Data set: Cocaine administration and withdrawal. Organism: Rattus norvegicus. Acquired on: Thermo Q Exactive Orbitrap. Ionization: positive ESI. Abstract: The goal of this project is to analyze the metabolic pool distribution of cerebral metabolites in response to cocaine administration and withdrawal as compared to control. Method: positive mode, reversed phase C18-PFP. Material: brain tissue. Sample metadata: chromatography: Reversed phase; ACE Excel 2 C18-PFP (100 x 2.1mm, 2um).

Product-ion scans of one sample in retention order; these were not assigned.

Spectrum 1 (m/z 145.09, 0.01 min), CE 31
[85.12,100]; [86.14,6]; [99.11,5]; [103.11,5]; [127.06,52]

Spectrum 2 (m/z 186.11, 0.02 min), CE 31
[77.17,7]; [95.08,9]; [104.11,12]; [110.21,30]; [120.10,11]; [123.14,10]; [139.17,10]; [143.11,15]; [151.13,6]; [157.08,10]; [167.10,39]; [168.30,26]; [169.12,40]; [170.04,100]

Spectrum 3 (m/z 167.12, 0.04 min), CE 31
[105.15,15]; [107.21,23]; [109.16,7]; [120.06,34]; [121.13,100]; [122.21,8]; [123.11,18]; [124.11,8]; [125.18,14]; [137.98,25]; [139.22,44]; [148.15,22]; [149.06,96]; [150.18,16]

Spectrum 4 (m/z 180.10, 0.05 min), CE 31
[132.18,4]; [133.14,50]; [134.16,66]; [135.14,15]; [138.16,21]; [145.03,8]; [150.93,11]; [152.15,19]; [161.08,11]; [162.10,43]; [163.13,100]

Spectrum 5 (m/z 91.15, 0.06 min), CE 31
[73.11,100]

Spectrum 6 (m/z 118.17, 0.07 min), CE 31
[58.26,6]; [59.21,6]; [71.29,11]; [72.14,100]; [75.02,10]; [76.12,4]; [86.24,5]; [90.18,12]; [99.17,8]; [100.11,41]; [101.10,23]; [118.18,9]

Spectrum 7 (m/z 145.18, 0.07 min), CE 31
[85.13,100]; [86.15,7]; [99.18,5]; [103.11,5]; [127.06,53]

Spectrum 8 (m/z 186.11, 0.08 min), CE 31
[77.07,7]; [95.07,10]; [104.13,11]; [110.18,30]; [120.11,14]; [123.24,7]; [139.13,7]; [140.13,5]; [143.06,16]; [157.15,9]; [167.09,37]; [168.29,24]; [169.07,35]; [170.10,100]

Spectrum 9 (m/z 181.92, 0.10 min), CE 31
[133.13,49]; [134.12,100]; [135.14,42]; [136.19,5]; [138.20,9]; [154.11,9]; [162.15,4]; [163.16,12]; [164.02,23]

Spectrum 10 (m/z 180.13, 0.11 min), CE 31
[132.17,5]; [133.13,54]; [134.14,61]; [135.15,18]; [138.25,17]; [144.89,5]; [151.00,10]; [152.12,23]; [161.15,15]; [162.05,36]; [163.07,100]

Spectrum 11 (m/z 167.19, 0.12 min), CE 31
[105.08,11]; [107.27,13]; [109.17,10]; [120.19,34]; [121.20,100]; [123.17,19]; [124.23,9]; [125.18,18]; [138.04,27]; [139.14,66]; [140.20,11]; [148.36,22]; [149.08,98]; [150.07,19]

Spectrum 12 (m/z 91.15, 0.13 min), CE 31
[72.26,5]; [73.10,100]

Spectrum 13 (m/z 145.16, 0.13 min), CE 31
[85.17,100]; [86.21,6]; [99.20,5]; [103.11,4]; [127.05,53]

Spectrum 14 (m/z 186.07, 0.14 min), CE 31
[77.07,8]; [95.13,7]; [104.07,12]; [110.11,31]; [120.12,12]; [123.20,7]; [139.12,7]; [142.90,19]; [151.04,7]; [157.13,10]; [167.07,37]; [168.21,26]; [169.16,38]; [170.01,100]

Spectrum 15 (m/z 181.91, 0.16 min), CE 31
[133.16,50]; [134.14,100]; [135.10,40]; [136.20,7]; [138.19,11]; [154.11,10]; [163.30,17]; [164.03,28]; [165.09,6]

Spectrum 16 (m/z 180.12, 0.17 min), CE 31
[132.14,6]; [133.14,51]; [134.13,70]; [135.16,18]; [138.27,17]; [151.08,9]; [152.15,22]; [161.17,11]; [162.12,50]; [163.06,100]; [164.21,6]

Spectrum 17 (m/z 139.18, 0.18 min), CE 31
[83.13,7]; [95.06,8]; [121.11,100]

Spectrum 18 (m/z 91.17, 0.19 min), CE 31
[73.14,100]

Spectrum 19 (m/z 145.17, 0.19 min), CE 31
[85.11,100]; [86.13,6]; [99.12,5]; [103.18,4]; [127.04,51]

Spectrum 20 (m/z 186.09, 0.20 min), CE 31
[77.06,7]; [95.13,10]; [104.06,11]; [110.06,27]; [120.11,13]; [123.08,9]; [139.12,9]; [142.98,17]; [151.16,7]; [157.11,9]; [167.08,37]; [168.25,28]; [169.08,33]; [170.04,100]

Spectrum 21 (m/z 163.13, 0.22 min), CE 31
[89.07,32]; [101.21,7]; [105.07,6]; [107.15,100]; [117.10,22]; [118.00,6]; [119.04,6]; [131.95,20]; [133.96,12]; [135.07,8]; [144.08,5]; [145.09,23]; [145.98,21]; [147.11,7]

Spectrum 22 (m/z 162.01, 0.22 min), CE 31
[87.13,12]; [105.10,12]; [115.16,12]; [116.12,12]; [117.13,24]; [119.02,33]; [121.16,14]; [130.01,13]; [131.99,19]; [133.15,13]; [134.15,15]; [143.06,49]; [143.99,100]; [145.09,46]

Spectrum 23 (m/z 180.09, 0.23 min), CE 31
[132.16,5]; [133.10,39]; [134.10,42]; [135.17,13]; [138.13,14]; [151.03,12]; [152.15,20]; [161.21,11]; [162.04,38]; [163.09,100]

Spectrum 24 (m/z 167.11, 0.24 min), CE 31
[105.09,11]; [107.21,16]; [109.14,8]; [120.14,39]; [121.07,100]; [122.18,9]; [123.08,21]; [124.11,7]; [125.16,16]; [138.07,30]; [139.13,41]; [148.28,22]; [149.08,90]; [150.10,20]

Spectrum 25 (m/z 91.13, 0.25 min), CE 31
[72.20,10]; [73.11,100]

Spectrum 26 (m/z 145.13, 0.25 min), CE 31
[85.15,100]; [86.18,6]; [99.08,5]; [103.19,5]; [127.04,53]

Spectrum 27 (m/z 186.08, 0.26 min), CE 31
[77.18,7]; [95.04,10]; [104.15,11]; [110.08,30]; [120.06,13]; [123.16,10]; [139.16,8]; [142.93,21]; [151.27,8]; [157.09,11]; [167.10,38]; [168.22,26]; [169.08,41]; [170.10,100]

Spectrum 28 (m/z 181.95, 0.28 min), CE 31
[133.16,51]; [134.14,100]; [135.15,44]; [136.12,7]; [138.17,14]; [154.18,11]; [163.19,12]; [164.03,27]

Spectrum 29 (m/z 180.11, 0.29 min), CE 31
[133.14,56]; [134.16,67]; [135.13,17]; [137.13,5]; [138.23,15]; [145.02,5]; [150.99,9]; [152.08,16]; [161.08,13]; [162.10,41]; [163.08,100]

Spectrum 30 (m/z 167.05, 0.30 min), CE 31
[105.09,12]; [107.12,20]; [109.24,8]; [120.18,66]; [121.17,96]; [123.11,24]; [124.13,10]; [125.13,14]; [138.04,35]; [139.11,50]; [140.00,7]; [148.08,20]; [149.08,100]; [150.06,14]

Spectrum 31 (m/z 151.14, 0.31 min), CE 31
[89.12,7]; [91.20,8]; [93.18,12]; [95.10,4]; [105.13,8]; [107.14,100]; [109.12,75]; [122.12,6]; [123.14,72]; [124.21,6]; [132.06,28]; [133.08,54]; [134.13,5]

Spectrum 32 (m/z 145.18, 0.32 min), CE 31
[85.11,100]; [86.18,6]; [99.05,5]; [103.09,5]; [127.16,48]

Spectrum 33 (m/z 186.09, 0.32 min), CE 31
[77.13,8]; [95.11,8]; [104.12,10]; [110.12,39]; [120.08,12]; [123.12,12]; [139.10,12]; [142.92,21]; [151.01,11]; [157.11,13]; [167.07,55]; [168.26,30]; [169.23,54]; [170.04,100]

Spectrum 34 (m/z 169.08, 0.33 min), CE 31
[107.20,7]; [109.06,9]; [123.14,14]; [140.18,5]; [141.15,43]; [150.25,13]; [151.10,100]; [152.10,7]

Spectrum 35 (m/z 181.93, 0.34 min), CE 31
[133.11,44]; [134.15,100]; [135.11,43]; [136.11,6]; [138.15,9]; [153.11,5]; [154.05,9]; [163.15,13]; [164.00,24]; [165.05,4]

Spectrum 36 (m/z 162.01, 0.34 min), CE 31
[87.09,11]; [105.14,18]; [115.10,12]; [116.17,14]; [117.10,17]; [119.11,36]; [129.97,15]; [132.11,22]; [133.15,14]; [135.11,11]; [143.04,38]; [144.03,100]; [145.09,45]; [146.05,13]

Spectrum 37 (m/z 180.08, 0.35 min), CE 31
[132.19,7]; [133.12,48]; [134.15,57]; [135.16,13]; [138.25,17]; [145.14,5]; [151.09,8]; [152.13,21]; [161.01,13]; [162.01,43]; [163.08,100]; [164.19,5]

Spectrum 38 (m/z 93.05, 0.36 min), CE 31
[57.25,11]; [75.14,100]

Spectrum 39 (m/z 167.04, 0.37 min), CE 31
[105.05,14]; [107.08,12]; [120.12,46]; [121.12,97]; [122.07,7]; [123.17,20]; [124.09,16]; [125.18,17]; [130.17,9]; [138.01,33]; [139.12,42]; [148.09,24]; [149.10,100]; [150.13,14]

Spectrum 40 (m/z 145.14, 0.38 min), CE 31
[85.14,100]; [86.18,6]; [99.16,6]; [103.12,4]; [127.06,53]

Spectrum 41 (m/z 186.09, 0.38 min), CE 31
[95.13,10]; [104.11,9]; [110.13,39]; [120.00,12]; [123.25,11]; [139.20,9]; [142.97,19]; [151.06,9]; [157.06,12]; [158.20,6]; [167.06,49]; [168.09,25]; [169.01,43]; [169.98,100]

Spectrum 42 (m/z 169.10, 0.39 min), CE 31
[107.20,7]; [109.13,8]; [123.14,15]; [140.16,5]; [141.15,46]; [150.17,9]; [151.12,100]; [152.09,6]

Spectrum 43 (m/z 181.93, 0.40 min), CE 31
[133.16,52]; [134.15,100]; [135.13,46]; [136.13,7]; [138.16,11]; [153.02,5]; [154.08,12]; [161.99,4]; [163.23,15]; [164.06,24]

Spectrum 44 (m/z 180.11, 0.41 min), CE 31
[132.11,5]; [133.14,50]; [134.14,61]; [135.21,17]; [137.21,4]; [138.21,19]; [145.11,4]; [150.98,10]; [152.07,19]; [161.08,12]; [162.02,40]; [163.06,100]

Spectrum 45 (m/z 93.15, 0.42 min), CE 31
[57.14,12]; [75.11,100]

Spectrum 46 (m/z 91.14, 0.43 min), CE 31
[73.06,100]

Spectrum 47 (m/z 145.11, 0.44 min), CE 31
[85.13,100]; [86.09,6]; [99.09,4]; [103.13,5]; [127.06,52]

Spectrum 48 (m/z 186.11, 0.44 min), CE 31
[95.06,8]; [104.09,10]; [110.12,36]; [120.00,13]; [123.19,8]; [139.18,9]; [140.11,6]; [142.92,19]; [151.14,7]; [157.05,12]; [167.11,44]; [168.17,24]; [169.03,35]; [170.08,100]

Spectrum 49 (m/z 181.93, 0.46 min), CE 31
[133.11,44]; [134.15,100]; [135.12,41]; [136.13,7]; [138.22,8]; [153.19,4]; [154.17,8]; [163.16,11]; [164.02,22]

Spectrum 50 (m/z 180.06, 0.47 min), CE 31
[105.14,4]; [132.27,8]; [133.11,44]; [134.15,52]; [135.15,12]; [138.12,16]; [145.02,4]; [151.05,12]; [152.05,20]; [153.10,4]; [161.19,12]; [162.08,41]; [163.11,100]

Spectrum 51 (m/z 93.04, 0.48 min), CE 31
[57.17,9]; [75.11,100]; [85.25,8]

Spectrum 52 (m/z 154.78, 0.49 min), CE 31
[93.24,7]; [95.17,10]; [107.97,8]; [109.14,34]; [110.08,14]; [111.17,7]; [113.17,6]; [122.11,5]; [126.07,13]; [127.10,12]; [135.99,100]; [137.04,60]; [138.11,4]; [145.71,14]

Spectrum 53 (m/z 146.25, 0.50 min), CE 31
[72.16,48]; [75.14,25]; [85.16,10]; [112.16,12]; [127.08,6]; [129.13,100]; [136.76,5]

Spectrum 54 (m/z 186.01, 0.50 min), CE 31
[77.15,7]; [95.14,9]; [104.07,9]; [110.07,29]; [120.04,11]; [123.13,8]; [139.15,10]; [140.15,5]; [142.90,18]; [157.11,9]; [167.08,45]; [168.09,20]; [169.00,31]; [170.02,100]

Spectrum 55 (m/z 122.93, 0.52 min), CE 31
[57.13,13]; [67.16,11]; [79.04,39]; [81.15,100]; [94.26,11]; [95.16,48]; [104.05,5]; [104.98,49]; [106.05,5]; [113.58,8]; [123.19,8]

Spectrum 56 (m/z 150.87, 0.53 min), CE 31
[107.12,15]; [109.10,9]; [123.09,9]; [126.76,6]; [132.12,15]; [132.98,100]

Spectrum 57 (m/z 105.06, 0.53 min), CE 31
[87.13,100]

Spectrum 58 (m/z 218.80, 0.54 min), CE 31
[200.86,100]; [218.83,5]

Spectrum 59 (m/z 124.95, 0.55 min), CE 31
[81.14,8]; [82.16,5]; [85.17,16]; [97.27,16]; [98.22,7]; [106.11,5]; [107.18,10]; [115.17,100]

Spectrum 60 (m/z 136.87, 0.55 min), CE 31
[93.05,8]; [95.22,6]; [108.14,15]; [109.18,5]; [118.00,100]; [118.98,23]

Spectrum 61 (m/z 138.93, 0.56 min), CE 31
[81.06,6]; [83.18,12]; [93.07,8]; [95.10,14]; [96.16,4]; [109.00,10]; [110.05,11]; [111.13,12]; [121.03,100]; [122.15,7]; [129.68,81]

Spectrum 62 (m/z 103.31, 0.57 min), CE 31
[85.04,15]; [86.15,100]

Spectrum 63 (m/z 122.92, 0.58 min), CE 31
[67.16,13]; [79.10,48]; [81.13,88]; [91.06,5]; [93.11,5]; [93.98,23]; [95.07,37]; [96.16,14]; [104.44,21]; [105.12,100]; [108.31,4]; [114.64,37]; [122.95,54]

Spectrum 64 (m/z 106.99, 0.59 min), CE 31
[79.09,7]; [88.09,33]; [89.09,100]; [107.02,8]

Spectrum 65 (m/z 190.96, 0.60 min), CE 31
[122.93,100]

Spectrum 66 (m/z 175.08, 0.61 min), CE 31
[60.12,51]; [70.19,6]; [112.14,6]; [116.09,55]; [130.13,38]; [157.14,87]; [158.13,100]

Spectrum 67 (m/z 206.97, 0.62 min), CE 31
[122.95,100]

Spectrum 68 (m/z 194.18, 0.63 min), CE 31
[123.06,5]; [124.95,100]; [126.05,6]; [127.02,12]; [148.15,5]; [176.15,9]

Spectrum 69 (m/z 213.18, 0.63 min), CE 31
[195.17,18]; [196.04,100]

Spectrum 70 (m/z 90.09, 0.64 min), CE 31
[72.10,100]

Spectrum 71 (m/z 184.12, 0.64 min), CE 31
[60.13,14]; [86.14,100]; [87.19,6]; [125.03,28]; [166.13,4]

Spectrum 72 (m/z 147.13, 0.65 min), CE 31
[130.06,100]

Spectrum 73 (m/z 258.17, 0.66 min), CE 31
[104.14,100]

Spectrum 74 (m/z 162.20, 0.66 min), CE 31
[60.13,98]; [85.11,7]; [102.19,33]; [103.08,100]; [104.07,5]

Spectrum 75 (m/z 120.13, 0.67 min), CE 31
[74.12,95]; [102.08,100]

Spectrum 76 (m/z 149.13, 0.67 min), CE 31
[102.07,18]; [130.08,100]; [131.08,12]

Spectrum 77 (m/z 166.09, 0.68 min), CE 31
[56.12,6]; [74.11,33]; [75.05,100]; [102.10,5]; [131.11,6]; [147.92,7]; [149.01,72]

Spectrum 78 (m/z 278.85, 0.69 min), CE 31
[145.11,5]; [221.31,8]; [243.20,7]; [260.92,100]

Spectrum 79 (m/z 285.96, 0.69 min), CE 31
[268.00,100]

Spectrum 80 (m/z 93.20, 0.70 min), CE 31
[57.16,9]; [75.18,100]

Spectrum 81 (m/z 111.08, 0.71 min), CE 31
[55.29,5]; [67.32,14]; [68.22,12]; [69.13,62]; [82.24,19]; [83.17,100]; [84.23,11]; [91.20,9]; [93.25,64]; [94.32,15]; [103.02,5]; [111.19,17]

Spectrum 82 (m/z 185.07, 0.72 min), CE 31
[86.25,6]; [93.20,100]

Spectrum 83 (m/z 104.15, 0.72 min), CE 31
[58.14,37]; [86.14,100]

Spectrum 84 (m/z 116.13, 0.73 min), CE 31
[70.11,100]

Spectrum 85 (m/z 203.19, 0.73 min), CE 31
[70.22,5]; [88.12,39]; [115.16,4]; [116.10,51]; [133.19,5]; [158.14,100]; [159.23,7]; [172.10,7]

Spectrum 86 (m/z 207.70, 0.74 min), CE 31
[88.17,17]; [105.19,19]; [133.20,42]; [151.20,15]; [161.42,22]; [162.11,72]; [163.22,22]; [164.26,48]; [171.15,15]; [179.12,18]; [180.17,23]; [189.05,100]; [190.06,48]; [198.35,21]

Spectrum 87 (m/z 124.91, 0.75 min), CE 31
[67.00,13]; [68.29,17]; [79.05,13]; [81.14,35]; [82.22,36]; [84.13,29]; [95.19,17]; [96.14,10]; [97.07,61]; [105.26,10]; [106.11,49]; [107.16,100]; [108.05,21]; [109.19,51]

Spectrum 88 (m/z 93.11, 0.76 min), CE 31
[57.12,6]; [75.20,100]

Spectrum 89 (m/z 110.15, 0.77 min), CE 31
[67.10,13]; [68.24,6]; [81.14,20]; [82.12,6]; [83.13,13]; [93.14,100]; [101.15,36]

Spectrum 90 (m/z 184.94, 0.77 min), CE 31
[75.10,5]; [86.13,5]; [93.08,100]; [167.13,6]

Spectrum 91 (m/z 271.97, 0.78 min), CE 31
[93.18,6]; [254.88,100]
